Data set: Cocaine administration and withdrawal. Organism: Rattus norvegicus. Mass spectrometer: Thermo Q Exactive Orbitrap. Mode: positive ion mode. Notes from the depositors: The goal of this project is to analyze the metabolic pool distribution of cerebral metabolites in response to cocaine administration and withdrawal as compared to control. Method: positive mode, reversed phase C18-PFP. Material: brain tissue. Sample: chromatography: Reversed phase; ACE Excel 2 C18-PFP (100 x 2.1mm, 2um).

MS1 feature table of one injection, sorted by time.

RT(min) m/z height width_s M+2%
1.34 425.7 4.5e5 2 -
1.34 374.8 2.7e5 2 -
1.34 370.9 2.1e5 2 -
1.34 429.0 2.1e5 2 -
1.34 190.1 1.6e5 2 -
1.34 669.4 1.5e5 2 -
1.35 182.1 3.8e6 2 2
1.35 245.1 1.5e6 2 2
1.36 326.1 1.4e5 2 8
1.36 118.2 4.4e5 3 -
1.37 196.1 6.2e5 2 -
1.38 174.2 1.7e5 2 -
1.39 238.1 1.0e6 2 -
1.39 119.1 7.3e5 2 3
1.39 136.1 3.7e5 2 -
1.39 150.9 2.5e5 2 -
1.40 181.2 2.0e5 3 -
1.40 386.0 2.5e5 1 -
1.41 164.1 2.5e5 2 -
1.43 145.2 1.5e5 9 -
1.43 152.1 1.8e5 2 -
1.43 135.0 1.7e5 2 -
1.45 312.7 7.1e5 2 -
1.45 468.3 4.5e5 2 -
1.45 268.1 1.5e5 2 -
1.45 423.8 1.5e5 2 6
1.46 262.9 6.7e5 3 3
1.46 537.9 3.6e5 2 -
1.46 252.2 3.3e5 3 -
1.46 501.1 1.6e5 2 -
1.47 132.1 3.1e7 2 1
1.47 262.1 1.7e5 2 -
1.47 86.3 1.7e5 2 -
1.50 284.0 1.9e6 2 2
1.50 551.8 7.9e5 2 5
1.50 269.0 3.4e6 2 2
1.50 536.8 2.6e6 1 4
1.51 402.7 1.5e6 1 4
1.51 402.1 3.2e5 2 -
1.51 698.8 1.7e5 2 -
